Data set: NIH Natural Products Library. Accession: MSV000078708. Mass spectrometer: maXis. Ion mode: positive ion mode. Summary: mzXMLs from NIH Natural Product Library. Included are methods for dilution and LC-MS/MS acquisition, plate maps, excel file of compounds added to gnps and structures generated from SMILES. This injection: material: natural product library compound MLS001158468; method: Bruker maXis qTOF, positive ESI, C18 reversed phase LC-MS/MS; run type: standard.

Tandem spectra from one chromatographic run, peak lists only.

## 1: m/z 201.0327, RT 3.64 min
101.128|17
115.057|70
117.058|60
118.065|48
130.065|54
131.071|91
132.084|100
141.053|28
142.066|46
143.070|60
156.975|44
159.094|88

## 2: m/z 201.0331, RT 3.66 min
103.053|47
115.066|44
130.068|51
132.084|100
138.973|30
159.088|52
182.993|46

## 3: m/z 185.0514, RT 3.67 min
105.069|74
105.895|35
109.991|65
120.957|100
125.979|54
130.063|65
142.066|21
156.009|51
165.025|67
170.056|72
174.132|19

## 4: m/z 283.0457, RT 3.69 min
103.053|5
104.067|5
105.071|6
113.958|3
114.980|4
115.052|16
116.063|5
117.057|19
118.066|6
121.990|4
130.066|59
131.069|18
131.847|6
131.870|5
132.005|5
132.081|100
133.085|8
167.038|5
177.033|4
181.033|5
195.086|5
205.131|6

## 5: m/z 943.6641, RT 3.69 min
201.098|71
207.066|89
292.952|96
427.758|55
428.022|71
465.036|86
473.837|75
477.253|73
533.844|71
542.024|100
579.746|64
585.655|61
604.943|64
621.577|73
631.851|55
653.745|62
672.869|57
679.991|71
767.313|73
875.955|68
923.356|66
929.596|71

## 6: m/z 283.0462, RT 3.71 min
103.038|6
105.075|7
114.938|6
115.058|7
116.048|6
116.101|4
117.056|19
128.115|5
129.171|5
130.066|68
130.150|5
131.071|7
132.081|100
133.086|5
135.112|6
152.072|4
179.014|6
202.854|5
206.136|6
218.039|4
233.108|6
265.098|4

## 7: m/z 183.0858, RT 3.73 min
99.985|35
101.950|100
101.966|20
112.082|37
117.010|54
120.961|31
129.074|28
130.946|49
133.981|51
134.944|30
156.088|41
168.986|28
174.022|57
174.965|42

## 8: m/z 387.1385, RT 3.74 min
95.054|30
130.071|24
132.081|24
145.049|29
147.123|21
165.048|27
165.067|24
167.041|19
171.099|19
172.097|17
178.116|18
205.085|31
205.132|100
205.171|15
206.144|23
227.937|18
310.913|15
310.955|18
315.333|9
361.281|19

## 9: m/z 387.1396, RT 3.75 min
127.022|23
131.076|6
132.079|14
150.031|13
164.913|15
165.055|52
165.189|6
172.970|20
176.041|11
178.122|34
179.008|16
179.118|25
205.128|100
206.136|20
216.750|29
223.140|15
226.096|26
246.126|20
256.105|13
316.036|18
317.198|21

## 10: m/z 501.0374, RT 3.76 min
107.973|49
126.897|54
132.085|100
158.096|40
159.099|51
167.043|40
178.960|34
185.091|36
191.084|31
203.121|32
227.247|54
229.982|44
249.963|39
251.125|34
256.876|40
296.193|44
317.098|35
330.930|36
342.146|32
421.299|33
493.272|38
498.209|40

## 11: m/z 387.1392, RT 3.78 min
135.988|14
138.125|16
143.035|14
149.021|18
160.039|18
166.060|14
178.120|73
179.120|21
182.057|18
194.115|19
196.125|16
205.130|100
205.179|17
206.135|28
218.115|16
221.971|18
260.050|20
262.992|16
264.026|16
275.037|14
278.115|13
361.126|18

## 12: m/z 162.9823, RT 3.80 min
107.067|35
118.043|41
119.054|43
121.028|100

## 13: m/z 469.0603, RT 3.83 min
103.055|38
117.058|34
130.066|47
132.077|92
148.073|30
158.056|57
159.095|40
160.095|32
177.112|31
183.020|53
187.088|100
188.100|37
204.134|51
215.025|25
218.933|30
245.069|37
335.074|49
344.879|66
361.822|12
389.036|5

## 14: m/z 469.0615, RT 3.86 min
98.877|46
103.055|32
111.896|32
117.058|21
130.062|100
132.082|60
133.054|34
159.090|63
187.087|32
188.093|41
211.144|60
265.137|26
270.900|35
272.061|32
275.014|22
283.150|23
285.126|26
293.136|30
324.166|26
330.861|23
336.190|25
432.074|28

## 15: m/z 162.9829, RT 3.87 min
100.940|30
112.012|26
118.048|38
119.049|44
121.027|100
128.011|40
137.014|40
145.030|37
160.107|29

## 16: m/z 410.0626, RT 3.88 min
101.060|11
102.139|10
106.136|12
123.103|13
132.078|11
146.062|11
149.004|9
150.979|15
157.959|10
165.056|12
178.120|10
179.139|11
191.053|31
192.057|10
203.913|12
205.133|40
205.941|10
206.082|100
206.136|24
228.067|10
280.897|12
344.909|10

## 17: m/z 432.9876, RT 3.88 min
162.207|46
201.860|33
220.910|28
225.821|9
225.884|28
228.060|100
228.118|43
228.994|36
229.069|39
232.941|28
247.080|28
251.116|26
295.916|36
297.164|36
316.153|24
332.808|26
358.977|28
359.049|27
399.270|4

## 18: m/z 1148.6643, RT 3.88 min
107.967|34
149.131|42
188.819|34
228.019|26
228.060|100
229.063|27
230.067|29
246.070|60
464.217|34
478.954|25
492.203|21
505.964|25
697.609|29
734.638|22
781.952|23
807.147|26
897.026|23
926.903|24
943.990|40
944.999|31
947.778|24
1071.012|21

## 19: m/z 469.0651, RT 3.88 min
105.079|11
115.087|33
130.065|23
131.062|36
132.051|33
132.081|100
157.871|24
158.986|36
159.089|47
169.022|34
170.056|26
173.106|27
187.083|71
231.943|40
261.127|23
266.168|21
293.160|34
297.885|20
313.208|31
318.162|20
392.293|25
467.253|24

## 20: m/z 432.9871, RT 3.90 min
151.106|34
154.194|28
164.984|26
165.061|25
167.038|27
188.076|22
200.939|29
203.013|19
228.059|100
228.118|31
229.071|30
230.061|18
246.071|60
248.875|7
249.957|24
282.888|28
283.870|25
313.205|19
340.330|27
395.215|16
408.217|3

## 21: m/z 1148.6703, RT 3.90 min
227.154|28
228.066|100
229.064|15
230.167|17
242.041|18
245.958|24
246.084|29
439.862|31
446.162|36
462.918|20
572.756|17
635.833|22
717.909|15
743.522|16
785.964|19
825.125|13
830.720|37
848.963|19
856.623|19
896.698|32
943.984|35
944.980|22

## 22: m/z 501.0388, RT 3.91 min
105.073|66
130.067|48
131.074|43
132.083|100
135.001|37
159.096|31
162.054|42
191.076|40
202.053|48
232.947|52
251.113|54
265.107|37
273.215|29
293.129|47
294.187|53
317.155|42
319.221|34
322.019|54
352.939|57
355.148|37
378.164|33
384.015|39

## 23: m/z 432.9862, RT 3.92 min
185.126|30
218.112|29
228.065|100
229.060|33
230.065|33
233.060|39
238.059|28
242.105|36
246.081|46
249.105|26
249.145|33
249.183|8
253.129|34
255.131|37
258.323|27
275.093|37
298.888|46
343.192|33
361.814|26
374.223|31
401.312|4
431.263|28

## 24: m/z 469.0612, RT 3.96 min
101.954|20
130.066|84
132.082|100
133.083|21
140.052|18
143.076|16
159.091|49
160.095|35
162.070|15
162.991|16
187.083|37
187.119|14
189.216|13
193.970|18
231.107|13
263.082|13
264.994|15
273.142|17
279.079|21
351.766|15
356.917|13
410.023|14

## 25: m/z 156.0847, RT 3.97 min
97.963|100
128.990|80

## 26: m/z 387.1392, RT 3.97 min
127.018|5
147.054|4
148.051|4
155.014|4
155.100|3
155.835|3
165.056|6
178.099|5
178.121|23
179.123|4
186.192|4
191.057|15
202.112|4
205.020|3
205.131|60
206.082|100
206.134|10
207.083|6
220.949|3
223.155|3
246.128|6
273.939|3

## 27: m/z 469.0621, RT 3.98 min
103.055|11
105.069|12
105.093|10
117.056|12
118.061|10
130.069|42
130.971|8
131.898|8
132.081|100
133.079|11
134.090|12
156.955|8
159.091|31
171.093|13
187.087|17
196.777|8
224.841|9
264.155|13
273.134|9
294.132|9
298.063|9
402.969|8

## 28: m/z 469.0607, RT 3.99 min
110.072|12
115.055|11
130.067|40
131.065|26
132.012|11
132.080|100
133.085|18
133.919|13
138.966|13
142.069|12
153.015|13
159.090|46
160.093|11
161.058|10
187.087|40
207.045|13
273.031|11
294.859|11
301.136|14
318.159|11
331.227|15
458.156|16

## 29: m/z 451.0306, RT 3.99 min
129.101|11
132.113|12
144.078|12
148.075|12
182.073|12
183.074|11
190.061|13
191.123|10
192.120|15
192.159|12
197.829|13
205.094|9
224.194|8
233.078|100
234.081|9
276.978|9
323.217|11
325.080|6
402.989|11
412.214|9
417.858|11
444.780|17

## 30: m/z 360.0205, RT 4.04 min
99.047|37
114.058|37
114.923|38
124.076|39
128.065|32
130.084|31
130.996|33
142.086|100
143.085|39
153.060|35
158.931|38
162.075|37
190.062|33
191.068|34
192.057|40
203.067|60
246.920|48
249.963|40
265.097|35
276.051|37
314.139|36
342.135|36

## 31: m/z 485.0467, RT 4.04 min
115.151|53
117.055|47
118.052|45
130.018|51
130.064|100
131.071|52
132.083|89
152.147|40
158.062|49
162.988|45
175.087|61
184.074|44
196.069|47
224.913|41
265.133|45
273.096|47
308.146|47
309.132|47
310.835|39
318.876|49
340.880|49
361.054|43

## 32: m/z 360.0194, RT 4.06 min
99.049|50
119.085|50
128.070|100
130.073|48
139.060|51
142.085|85
145.063|47
157.020|47
161.057|48
170.020|48
170.080|82
185.952|43
190.063|81
194.916|52
200.094|42
203.068|61
204.072|45
214.068|46
230.949|55
231.065|58
242.874|44
314.143|42

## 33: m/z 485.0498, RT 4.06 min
123.078|39
130.066|88
132.080|50
140.101|40
158.064|32
159.061|44
160.089|30
175.036|28
175.090|100
176.078|37
184.082|29
185.082|48
210.999|40
211.056|24
266.158|24
289.125|38
308.125|36
313.215|30
333.730|32
351.889|22
404.102|38
446.262|33

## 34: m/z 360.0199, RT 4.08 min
99.045|25
110.061|24
124.074|24
126.088|51
128.069|100
130.089|23
133.064|46
142.086|90
145.067|62
161.055|24
162.065|37
170.079|44
175.073|48
184.885|22
189.043|24
190.061|62
202.964|24
203.072|44
226.126|27
231.063|35
242.927|22
338.914|22

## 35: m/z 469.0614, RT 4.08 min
94.995|6
106.867|7
115.053|6
117.056|13
124.076|6
130.014|6
130.065|44
131.865|8
132.081|100
132.134|6
133.083|13
134.087|6
136.074|9
144.078|6
159.090|33
160.095|7
164.070|6
186.007|7
187.089|43
231.076|7
265.198|6
382.107|6

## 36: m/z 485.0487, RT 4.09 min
102.045|30
103.050|39
117.053|30
132.081|75
133.080|28
135.105|67
157.074|31
175.087|100
193.995|30
269.111|30
300.046|28
308.139|27
321.134|44
323.138|34
335.150|44
398.093|30
404.088|34
405.946|30
406.179|34
416.104|39
428.841|25
482.279|25

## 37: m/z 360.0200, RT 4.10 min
99.044|13
101.962|10
110.871|8
112.071|8
114.056|11
117.068|9
119.083|12
128.071|37
129.075|14
142.086|91
147.077|11
159.081|8
162.068|18
170.797|8
175.076|20
190.062|33
191.068|17
203.069|100
204.072|13
231.064|30
314.140|9
348.210|9

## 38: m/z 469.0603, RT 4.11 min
99.099|6
105.077|6
117.060|12
117.955|6
130.066|13
131.075|6
132.081|100
133.086|19
142.087|6
145.078|6
148.070|6
153.089|6
156.081|6
159.091|49
160.094|9
170.061|12
187.086|50
188.090|11
265.129|6
273.135|14
293.117|8
318.156|6

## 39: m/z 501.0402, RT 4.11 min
115.046|14
130.062|39
132.082|100
133.090|23
146.056|16
159.094|14
160.090|15
162.057|18
163.090|15
166.020|20
174.054|17
177.101|30
187.088|26
200.091|18
202.056|19
268.955|17
271.031|17
294.084|15
350.043|16
380.125|15
398.077|16
416.101|14

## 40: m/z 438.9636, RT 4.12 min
116.052|62
119.993|67
130.068|55
132.044|48
159.021|47
174.037|80
174.057|82
184.025|48
190.043|79
203.075|56
204.066|84
205.070|77
217.092|100
220.024|48
252.082|48
288.170|99
289.166|51
305.956|51
316.071|53
382.124|52
411.111|61
416.100|77

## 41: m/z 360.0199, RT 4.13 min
99.046|21
107.977|9
112.076|20
124.077|18
126.089|13
128.071|82
129.071|16
130.084|9
142.086|95
143.092|13
144.092|12
145.062|18
161.066|16
162.066|13
163.075|11
170.083|21
173.065|12
175.074|33
190.061|31
191.071|15
203.069|100
231.066|34

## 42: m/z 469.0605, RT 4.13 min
105.876|7
115.051|6
117.066|6
124.078|6
126.044|6
130.065|57
131.068|11
132.081|100
133.087|14
148.075|7
150.068|6
159.091|32
160.094|6
177.022|6
187.087|74
188.092|7
263.909|6
271.120|8
293.127|9
313.155|6
318.159|6
343.985|6

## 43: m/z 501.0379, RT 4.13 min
120.082|12
130.068|14
132.082|100
133.085|11
147.055|11
159.092|11
162.072|18
170.919|12
174.056|11
177.095|13
188.078|15
251.122|12
265.019|11
284.135|16
297.030|14
308.126|12
344.063|14
351.146|13
398.085|20
399.086|11
416.105|23
484.099|12

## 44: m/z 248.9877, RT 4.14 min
97.992|53
110.976|27
113.975|42
115.061|55
120.002|32
120.065|39
145.063|27
147.038|46
158.069|33
159.074|39
161.065|81
161.124|41
162.069|100
168.045|33
175.070|30
180.915|37
182.051|32
190.063|52
192.065|46
224.006|48
224.987|38
235.002|36

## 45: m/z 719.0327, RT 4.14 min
124.076|35
128.075|50
170.078|83
187.080|27
203.068|28
206.084|40
230.955|31
231.064|36
290.894|31
294.012|33
360.144|100
361.155|27
362.144|35
363.918|28
382.130|31
388.886|35
398.069|31
404.112|30
440.262|35
495.746|30
497.969|31
525.844|40

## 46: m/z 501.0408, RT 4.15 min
130.067|29
132.083|100
133.083|30
146.060|26
147.062|21
159.088|21
160.074|18
167.018|14
173.077|13
174.050|18
177.095|23
187.091|15
188.080|23
248.016|14
273.705|19
307.099|25
348.135|16
398.094|34
399.082|16
416.102|24
417.098|23
482.987|14

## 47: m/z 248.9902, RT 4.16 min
111.064|29
116.063|28
118.016|31
123.129|41
128.049|40
153.067|30
156.970|31
157.099|24
161.055|32
162.067|25
163.074|32
170.178|26
173.072|33
176.033|37
188.903|28
190.060|100
191.070|28
194.009|27
209.014|28
218.144|28
228.990|33
237.090|28

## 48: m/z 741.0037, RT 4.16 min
102.069|32
182.807|20
187.081|25
203.112|16
251.946|24
274.094|19
382.125|100
383.137|37
399.102|21
400.114|20
404.118|17
416.118|16
422.922|19
426.996|23
472.040|15
483.136|15
508.106|21
547.039|18
569.311|25
577.897|20
699.850|13
726.096|14

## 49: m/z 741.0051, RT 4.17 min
126.881|27
127.862|27
133.086|24
134.999|31
146.089|32
200.066|27
240.890|26
256.902|27
319.058|24
319.168|27
342.010|26
382.128|100
382.850|27
419.022|28
436.171|29
478.092|24
493.197|31
497.010|33
537.381|28
548.884|29
555.108|24
596.872|32

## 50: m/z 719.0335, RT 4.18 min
96.083|19
107.967|18
128.074|24
140.156|15
156.056|20
190.120|18
204.075|17
226.950|16
235.945|18
242.747|23
270.999|17
286.000|15
299.123|18
300.046|16
325.960|16
360.144|100
360.182|21
361.139|30
362.155|15
363.133|16
485.098|16
493.210|17

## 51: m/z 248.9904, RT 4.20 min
105.032|11
115.059|11
117.068|10
122.038|15
129.072|10
136.056|13
136.083|9
136.916|12
146.077|12
147.043|11
153.992|16
161.060|33
161.080|14
162.066|52
175.036|11
175.073|11
175.092|15
178.979|15
190.062|100
192.062|10
203.067|10
207.085|10

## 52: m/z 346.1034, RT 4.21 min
130.068|41
132.078|74
137.985|68
144.929|34
157.082|43
175.078|35
184.028|49
194.892|54
203.064|45
212.070|51
218.962|14
230.139|100
231.067|33
231.745|23
282.995|33
286.158|29
286.195|39
290.124|45

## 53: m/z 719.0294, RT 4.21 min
100.914|7
128.072|17
130.098|9
133.983|8
134.177|7
168.030|7
170.080|12
171.091|7
203.084|7
231.067|18
286.775|6
310.155|6
342.147|8
355.205|7
360.144|100
361.142|18
362.154|7
404.113|7
405.089|7
491.210|7
637.249|7
716.923|6

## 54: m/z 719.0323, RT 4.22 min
126.088|4
128.071|17
130.087|3
142.086|8
169.855|3
170.083|12
171.085|6
191.068|5
203.069|6
231.064|11
232.069|4
314.139|5
342.132|3
360.144|100
360.292|3
361.149|14
362.150|4
363.146|3

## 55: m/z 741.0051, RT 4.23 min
237.234|5
244.303|6
252.167|5
265.253|5
307.047|5
309.689|6
316.344|6
360.143|14
361.145|5
362.150|5
377.379|6
380.910|5
381.026|5
382.127|100
383.129|30
385.151|5
398.086|8
404.104|5
416.103|8
417.108|5
514.836|5
560.165|5

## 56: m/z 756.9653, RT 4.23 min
130.830|30
168.030|33
186.045|30
220.053|33
263.034|30
273.034|33
368.122|37
382.126|36
387.338|37
391.099|30
398.101|73
399.094|82
400.081|37
416.097|100
417.099|71
418.129|37
419.092|34
434.116|39
435.154|34
439.128|30
637.607|34
716.758|30

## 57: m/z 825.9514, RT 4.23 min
107.968|66
130.066|27
131.069|27
132.081|100
133.087|26
159.095|28
163.065|23
187.084|43
188.089|25
217.094|50
283.341|30
294.996|25
310.157|51
318.158|27
319.161|27
347.147|37
382.124|88
383.134|43
384.133|33
404.111|90
405.119|66
491.215|30

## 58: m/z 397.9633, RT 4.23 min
125.016|44
128.073|65
128.986|44
142.090|54
144.090|50
145.075|60
168.102|45
170.082|100
184.022|36
222.057|63
231.061|43
233.090|40
241.034|49
269.007|46
279.025|44
279.321|37
295.040|39
322.065|36
335.074|38
366.060|54
388.090|40
395.219|47

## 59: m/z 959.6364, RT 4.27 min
120.988|60
200.235|49
237.059|43
280.907|35
405.107|42
434.091|39
449.903|37
471.146|34
487.846|34
491.198|100
492.219|49
495.201|32
563.727|45
633.797|38
688.085|35
692.812|57
694.941|32
698.729|40
716.720|36
726.338|33
739.950|33
740.156|35

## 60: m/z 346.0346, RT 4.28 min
103.055|47
105.071|28
115.042|31
128.052|46
130.065|44
132.083|100
133.038|49
136.920|33
177.056|42
179.102|43
192.971|36
194.908|48
196.136|30
241.879|5
249.139|37
304.339|43
344.133|26
344.181|35
